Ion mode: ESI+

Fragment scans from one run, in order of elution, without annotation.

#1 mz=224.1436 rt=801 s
strong (>30%): 91.054 121.066 165.056
medium (5-30%): 77.042 93.070 107.047 114.954 117.974 119.048 121.083 132.968 133.979 155.979 156.978 161.971 166.073 175.988 179.980 187.963 188.980 203.075 222.111

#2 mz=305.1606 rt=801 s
strong (>30%): 193.013
medium (5-30%): 165.018 193.045 193.051 194.018 211.023
weak (<5%): 81.033 107.013 109.029 137.024 166.021 234.039 234.043

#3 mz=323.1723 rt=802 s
strong (>30%): 165.018 193.013 305.138
medium (5-30%): 81.033 109.029 137.023 194.019 211.024 306.142
weak (<5%): 107.013 119.012 165.040 166.021 212.024 234.037 253.071 305.179 305.194

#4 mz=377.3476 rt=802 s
strong (>30%): 142.077 157.103 159.119
medium (5-30%): 95.086 107.085 142.979 155.086 157.129 158.105 242.959 248.991 260.969 267.020 277.882 279.966 283.184 285.027 305.138 309.043 317.956 341.247 371.096

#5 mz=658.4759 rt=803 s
strong (>30%): 184.089 202.098 246.089
medium (5-30%): 118.084 131.014 136.087 143.033 183.074 201.096 246.110 247.096 247.110 294.977 305.138 305.151 323.145 351.811 377.320 377.331 435.100 596.429 615.441

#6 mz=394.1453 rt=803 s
strong (>30%): 125.134 143.088 150.025 165.019 180.945 191.942 193.012 209.987 210.884 213.164 214.970 223.153 230.979 248.990 251.182 254.889 258.960 271.949 347.893 377.314 377.328
medium (5-30%): 161.012

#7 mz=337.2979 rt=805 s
strong (>30%): 165.019 193.017 193.032 218.864 219.881 305.142
medium (5-30%): 137.033 160.917 184.090 192.063 200.953 211.028 220.901 225.043 234.890 250.897 257.241 278.899 284.937 305.129 319.254 323.150

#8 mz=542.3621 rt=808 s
strong (>30%): 91.057 95.086 146.982 199.138 338.282 467.965 483.210 483.242 484.234
medium (5-30%): 86.101 90.052 104.108 118.092 136.044 178.114 184.074 195.987 285.994 315.836 469.231 481.702 500.733

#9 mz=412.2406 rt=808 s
strong (>30%): 184.073
medium (5-30%): 86.094 124.998 184.097 186.081 229.151
weak (<5%): 104.105 197.881 209.885 229.880 242.143 244.950 280.012 290.827 291.057 320.832 327.872 340.795 347.886 350.870 356.122 370.949

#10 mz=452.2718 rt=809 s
strong (>30%): 184.073
medium (5-30%): 184.090 185.080 212.929 257.057 273.882 308.197 315.816 322.957 329.827 383.798 390.798 405.812 435.231 448.830
weak (<5%): 161.113 187.089 330.851 333.222 337.823 340.821 382.824

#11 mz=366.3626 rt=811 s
strong (>30%): 307.262 308.268
weak (<5%): 79.056 81.071 200.895 307.306 307.321 326.097

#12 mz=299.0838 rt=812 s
strong (>30%): 117.954 166.908 192.911 211.922 212.876 213.128 218.992 226.041 227.025 229.020 233.927 234.979 239.144 239.162 251.908 252.912 267.000 267.999 273.886 277.899 293.997 296.976

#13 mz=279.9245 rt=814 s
strong (>30%): 95.005 149.025 173.051 183.041 201.045 219.055
medium (5-30%): 103.051 118.088 133.019 141.013 154.072 184.084 190.966 193.918 196.011 219.074 222.844 232.879 249.906 250.901 259.137 273.906

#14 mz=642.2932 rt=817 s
strong (>30%): 104.105 143.007 146.980 161.033 173.130 178.124 206.055 210.939 265.911 305.977 335.242 346.003 354.270 388.895 394.916 424.046 454.780 493.740 502.329 535.119 574.958 640.259

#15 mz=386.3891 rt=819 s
strong (>30%): 282.278 300.288
medium (5-30%): 93.069 130.128 135.041 173.122 270.276 270.285 277.210 283.280 285.880 298.884 301.299 321.893 323.817 324.331 330.847 352.262 353.264 362.984 371.234 386.383

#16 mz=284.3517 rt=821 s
strong (>30%): 148.961 238.878 251.910 252.912 256.887 256.915 261.899 279.904
medium (5-30%): 116.972 123.057 148.974 226.912 228.897 233.896 233.906 236.870 249.912 251.955 254.889 261.917 279.924 280.901

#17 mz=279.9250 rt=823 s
strong (>30%): 149.021 153.069 201.047 219.061 273.901
medium (5-30%): 92.028 92.947 121.026 121.039 128.045 149.034 150.033 154.069 162.051 173.043 183.034 219.074 220.056 237.025 261.880 265.898 274.902

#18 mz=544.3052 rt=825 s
strong (>30%): 207.996
medium (5-30%): 89.061 111.131 120.080 134.061 140.097 261.038 265.212 302.960 330.851 337.334 353.170 362.949 384.783 401.304 411.829 412.742 457.225 460.858 477.157 494.840 505.829

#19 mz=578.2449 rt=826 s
strong (>30%): 337.273 473.151 474.182
medium (5-30%): 127.115 173.075 184.044 207.067 208.118 271.850 317.975 368.711 372.002 374.884 375.307 411.085 411.751 425.899 456.757 478.813 535.813 539.146 578.249

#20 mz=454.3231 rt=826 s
strong (>30%): 313.272
medium (5-30%): 95.087 216.065 282.280 314.276 393.239 436.279
weak (<5%): 155.010 184.076 239.232 240.158 269.177 282.320 294.209 307.840 313.221 313.345 314.307 315.281 344.970 358.850 437.284

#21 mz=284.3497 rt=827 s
strong (>30%): 233.903 246.904 251.911 256.888 261.892 279.907
medium (5-30%): 84.091 115.958 116.972 133.974 148.960 218.985 228.892 228.921 235.898 236.879 238.880 239.260 251.938 253.908 258.882 269.923

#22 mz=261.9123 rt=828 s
strong (>30%): 116.968 159.942 161.011 194.029 209.898 227.897 229.897 230.894 237.891 238.885 246.934 251.910 251.922 254.907 255.911 256.889
medium (5-30%): 118.942 168.985 178.120 221.965 242.911 254.928

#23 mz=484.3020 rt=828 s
strong (>30%): 299.257
medium (5-30%): 81.068 83.081 98.989 106.053 155.007 200.132 210.049 260.094 299.287 300.261 312.247 369.179 379.226 380.228 400.807 481.144 481.819 484.304
weak (<5%): 88.040 178.967 330.260

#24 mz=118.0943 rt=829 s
strong (>30%): 110.910 112.954 112.972
medium (5-30%): 69.998

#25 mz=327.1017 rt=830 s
strong (>30%): 152.063 228.895 233.044 261.897 279.907
medium (5-30%): 116.970 141.984 153.077 154.076 168.057 217.887 233.033 233.903 234.039 251.908 256.887 256.906 260.889 261.913 263.887 263.896 263.931

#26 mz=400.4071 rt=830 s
strong (>30%): 282.274 282.284 300.291 301.294 301.316 351.843 352.842 353.831
medium (5-30%): 115.962 117.957 135.970 150.005 174.011 277.950 294.048 317.323 321.809 335.831 335.857 353.855 355.811 374.832

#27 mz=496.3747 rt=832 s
strong (>30%): 184.072 184.088
medium (5-30%): 86.097 95.089 104.109 124.998 140.067 154.997 185.076 201.969 209.883 229.905 241.168 257.118 283.901 313.270 331.762 354.987 399.832 429.483 431.792 463.034

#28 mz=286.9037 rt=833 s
strong (>30%): 230.888 233.896 235.903 251.905 251.919 253.903 256.886 258.884 263.890 279.903 280.906 284.331 285.337 285.357
medium (5-30%): 116.973 165.066 228.886 240.875 253.918 255.925 261.892 262.892

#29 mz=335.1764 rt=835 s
strong (>30%): 133.981 203.866 217.890 220.887 286.879 286.917 288.881
medium (5-30%): 91.968 132.978 177.019 178.014 210.889 218.891 219.879 255.067 270.881 270.909 287.856 287.883 290.882 296.288 302.819

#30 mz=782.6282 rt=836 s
strong (>30%): 184.074 184.085 599.504
medium (5-30%): 86.096 178.124 185.077
weak (<5%): 101.096 118.088 184.028 184.100 184.113 194.165 203.882 317.241 350.277 458.791 473.878 528.908 616.997 712.006 739.080 782.633
